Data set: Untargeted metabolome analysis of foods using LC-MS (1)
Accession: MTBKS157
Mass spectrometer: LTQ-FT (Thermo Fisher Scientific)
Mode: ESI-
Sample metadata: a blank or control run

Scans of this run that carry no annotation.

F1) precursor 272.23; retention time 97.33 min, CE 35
strong (>30%): 254.94 254.19 228.92 228.01 226.28
medium (5-30%): 245.03 243.26 236.22 235.13 214.10 210.38 205.85 201.01
weak (<5%): 242.00 214.82 200.31

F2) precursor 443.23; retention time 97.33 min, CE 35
strong (>30%): 399.44 389.32 387.42
medium (5-30%): 425.21 407.06 405.20 398.52 397.46 396.63 388.37 384.01 381.67 355.31 353.39 350.08 348.54 343.22 337.35 291.03 279.69 243.17 241.35 145.87
weak (<5%): 434.54 426.12 424.28 408.06 390.58 382.71 341.56 335.39 292.79 274.95 253.01 203.07 134.99

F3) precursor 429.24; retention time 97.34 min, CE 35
strong (>30%): 411.24 385.28
medium (5-30%): 413.19 410.58 401.46 393.54 392.49 386.38 383.38 349.99 343.06 341.51 340.27 339.26 334.03 325.06 298.90 271.12 263.52 160.79 158.76
weak (<5%): 419.62 395.60 389.36 371.81 357.36 345.25 337.51 277.47 273.33 253.20 217.91 211.23 199.11 189.14 180.68

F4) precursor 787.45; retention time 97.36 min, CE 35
strong (>30%): 456.27
medium (5-30%): 751.60 750.56 457.31 455.53 454.22
weak (<5%): 769.33 749.54 748.55 740.57 626.47 441.97 441.30

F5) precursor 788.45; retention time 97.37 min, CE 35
strong (>30%): 742.47 458.29 457.24 456.27
medium (5-30%): 770.60 752.79 751.76 750.79 749.46 455.63 454.19
weak (<5%): 779.13 771.94 769.93 730.40 724.83 701.73 698.83 645.22 616.85 592.21 535.18 472.09 443.22 441.44 419.95 380.66 344.97 287.27 285.94 280.59

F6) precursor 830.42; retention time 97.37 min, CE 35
strong (>30%): 811.99 797.56 794.50 793.77 792.65 791.77 695.96 495.34
medium (5-30%): 830.67 828.90 812.67 795.51 788.43 786.48 784.61 770.23 739.58 738.01 731.15 658.40 630.76 604.52 574.29 552.42 516.67 498.21 484.71 482.34 464.21 454.30 446.44 417.46
weak (<5%): 814.80 743.62 500.44 467.12

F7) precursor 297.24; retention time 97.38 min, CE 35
strong (>30%): 279.29 253.27
medium (5-30%): 261.92 225.16 183.04
weak (<5%): 297.31 280.56 270.90 269.08 259.81 254.35 251.36 239.07 237.34 233.30 213.37 209.16 199.22 198.15 197.15 183.83 97.09

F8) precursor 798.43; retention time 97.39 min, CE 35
strong (>30%): 764.43 470.18 469.22 456.24 455.26
medium (5-30%): 791.51 782.79 763.55 762.64 756.20 753.57 745.64 725.29 702.66 651.29 612.82 531.31 530.16 468.06 457.16 454.32 440.24 434.26 413.30 301.00
weak (<5%): 771.32 761.33 754.67 740.83 712.08 704.10 518.39 432.38 371.37 273.15 245.04

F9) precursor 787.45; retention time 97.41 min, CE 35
strong (>30%): 456.29
medium (5-30%): 751.64 748.57 457.34 455.51 454.35
weak (<5%): 778.32 750.46 749.64 442.32 441.18 439.39 371.73

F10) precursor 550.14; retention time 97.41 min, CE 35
strong (>30%): 454.22 219.91
medium (5-30%): 532.25 531.34 514.23 505.43 504.70 503.22 495.40 491.42 463.27 201.75
weak (<5%): 547.17 535.49 533.10 519.12 513.05 506.61 496.25 493.64 487.85 481.32 479.36 477.88 462.06 460.48 452.08 434.15 419.11 395.92 353.03 325.13 297.04 296.32 250.01 166.87

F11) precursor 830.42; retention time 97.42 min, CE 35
strong (>30%): 794.48 793.61 791.66 552.38 545.40 495.27 454.36 256.97
medium (5-30%): 814.00 812.64 811.72 792.72 784.87 775.69 750.34 745.55 697.36 692.27 618.64 588.32 578.19 534.04 533.29 512.38 500.20 499.48 491.27 486.45 470.21 456.30 446.08 391.28 383.98 287.02
weak (<5%): 639.49 531.26

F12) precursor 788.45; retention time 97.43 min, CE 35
strong (>30%): 458.30 457.13 456.42
medium (5-30%): 770.59 769.63 752.58 751.51 749.57 742.55 696.26 692.30 580.31 543.77 455.75 454.35 442.24
weak (<5%): 744.23 596.75 459.71 416.31

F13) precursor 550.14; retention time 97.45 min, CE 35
strong (>30%): 514.36 454.26 219.84
medium (5-30%): 535.43 532.38 531.61 512.42 505.38 504.25 201.92
weak (<5%): 542.54 541.57 533.18 511.71 509.11 507.99 506.41 493.28 477.09 462.47 461.29 452.74 450.25 435.34 429.56 427.27 408.53 330.13 321.25 313.82 297.84 283.12 277.05 271.04 185.28 166.88

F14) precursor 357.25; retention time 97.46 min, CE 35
strong (>30%): 339.25
medium (5-30%): 341.28 340.17 229.21 227.18
weak (<5%): 325.53 323.16 321.61 315.19 313.14 301.36 299.23 297.15 285.35 283.21 271.23 269.48 257.29 245.50 243.04 241.13 231.27 215.20 213.16 201.04 199.05 187.11 185.24 173.00

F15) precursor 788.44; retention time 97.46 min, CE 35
strong (>30%): 458.27 457.24 456.20
medium (5-30%): 770.31 752.49 751.75 750.65 742.54 741.42 455.15
weak (<5%): 773.70 771.33 765.50 759.71 755.14 749.27 745.58 744.86 734.62 728.44 726.15 718.21 716.27 702.74 685.98 640.25 615.39 588.59 585.48 545.87 545.14 530.28 489.32 442.31 439.44 424.20

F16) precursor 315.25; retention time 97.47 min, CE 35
strong (>30%): 297.24 253.28
medium (5-30%): 299.14 271.33
weak (<5%): 301.07 298.23 295.44 288.29 285.12 281.21 276.93 273.92 272.11 268.99 267.67 257.28 255.41 246.37 245.04 244.13 235.25 228.11 225.19 219.90 207.24 201.08 195.31

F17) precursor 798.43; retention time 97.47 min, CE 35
strong (>30%): 470.28 469.24 456.25
medium (5-30%): 790.86 782.32 781.26 764.65 763.81 762.76 754.48 745.78 622.65 589.64 504.26 468.31 455.36 454.21
weak (<5%): 798.42 756.95 751.66 742.68 585.69 532.27 531.29 498.44 491.37 456.86 441.63 433.35 427.25 413.13 403.49 399.24 383.00 337.12 265.57

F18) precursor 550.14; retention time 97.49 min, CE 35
strong (>30%): 514.27 454.25 219.82
medium (5-30%): 535.26 532.30 531.37 505.47 504.41 201.93
weak (<5%): 540.42 533.01 520.31 512.28 506.15 503.49 496.67 495.56 493.54 491.99 485.67 478.41 464.10 459.40 457.01 453.22 438.14 436.29 344.02 337.60 294.35 283.16 256.77 255.60 227.08 220.86 166.86

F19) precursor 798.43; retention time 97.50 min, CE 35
strong (>30%): 764.63 470.27 469.27 468.42 456.36 455.62 454.19
medium (5-30%): 782.36 763.47 762.50 754.86 754.02 532.17 504.14 497.19 483.26 441.13 434.33 433.07 432.36 328.98 321.37
weak (<5%): 780.80 772.89 758.36 732.12 710.11 638.96 439.38 411.27 373.85 363.15 343.24 286.87 258.90 229.54

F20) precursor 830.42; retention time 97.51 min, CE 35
strong (>30%): 814.18 805.04 795.67 794.74 793.89 786.38 668.75 516.48 502.15 495.43
medium (5-30%): 822.90 809.41 796.43 788.06 785.11 770.69 767.62 710.63 709.44 685.93 610.87 562.44 551.75 547.25 515.26 505.64 501.20 499.96 456.50 380.06 367.04 339.28 298.00 288.98 258.17 245.88

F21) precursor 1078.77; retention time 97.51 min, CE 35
strong (>30%): 750.61 749.66 748.67
weak (<5%): 1072.07 1061.69 1058.16 1057.46 1045.29 1037.21 966.58 903.57 883.21 847.70 734.62 496.63 423.63

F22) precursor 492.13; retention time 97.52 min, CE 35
strong (>30%): 456.25 454.23
medium (5-30%): 475.50 474.31 473.25 455.28 447.45
weak (<5%): 476.98 459.34 457.32 451.90 450.37 449.38 448.43 446.33 445.29 433.49 421.23 420.28 418.41 402.71 401.49 399.05 395.27 374.20 363.44 343.02 320.03 303.99 292.96 266.91 202.05 200.70

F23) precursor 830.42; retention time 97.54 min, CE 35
strong (>30%): 812.31 794.53 793.78 792.69 791.78 495.30 454.37
medium (5-30%): 814.84 811.26 801.00 786.19 784.57 783.85 766.32 750.20 731.77 713.27 684.15 607.30 530.28 515.43 514.56 499.97 499.09 456.25 455.01 432.11 297.20 293.10 265.49 256.98 243.99
weak (<5%): 830.02 808.05 481.05 475.46

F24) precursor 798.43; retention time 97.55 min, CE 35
strong (>30%): 762.40 751.70 468.30 454.27
medium (5-30%): 780.54 779.62 763.03 752.65 750.78 745.62 743.57 731.73 552.39 499.51 467.23 453.29 432.42 411.37
weak (<5%): 760.50 753.37 744.79 736.49 635.03 587.29 578.48 556.25 501.60 497.69 496.43 470.25 466.41 436.25 420.66 397.05 372.60 355.35

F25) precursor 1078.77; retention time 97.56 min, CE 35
strong (>30%): 750.84 750.23
medium (5-30%): 1062.71 1061.11 1034.15 748.61 648.16
weak (<5%): 1061.82 1019.66 989.87 922.08 733.40

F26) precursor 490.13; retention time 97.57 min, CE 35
strong (>30%): 454.25
medium (5-30%): 473.02 443.22
weak (<5%): 473.78 472.33 471.19 462.66 456.48 455.32 452.18 446.35 445.36 444.19 436.05 432.09 431.41 429.61 400.36 355.26 293.14 218.06 175.07

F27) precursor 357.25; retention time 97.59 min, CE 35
strong (>30%): 339.27
medium (5-30%): 341.37 323.21 285.20 215.15
weak (<5%): 340.44 321.16 315.24 314.39 311.09 301.25 299.45 297.38 296.12 283.27 271.25 269.16 263.33 257.36 231.25 228.98 203.13 201.19 199.08 187.16 185.12 173.18 171.09 140.94

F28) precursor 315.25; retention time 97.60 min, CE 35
strong (>30%): 297.27 253.33
medium (5-30%): 269.09
weak (<5%): 300.19 299.33 298.62 295.32 286.92 284.80 283.09 281.44 278.96 271.03 255.25 251.40 247.25 245.33 243.39 225.26 223.43 168.66

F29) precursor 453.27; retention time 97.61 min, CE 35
strong (>30%): 407.36
medium (5-30%): 435.09
weak (<5%): 439.52 417.33 409.27 283.99 200.91

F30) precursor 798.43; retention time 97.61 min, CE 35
strong (>30%): 762.39 468.27 454.28
medium (5-30%): 798.60 781.10 771.38 752.74 751.52 523.41 467.16 463.42 433.49 310.52
weak (<5%): 791.54 779.36 764.75 761.56 754.05 744.68 739.12 701.93 629.13 613.31 549.41 498.47 497.54 493.44 453.38 439.23 432.33 411.12 369.59 366.30 341.19
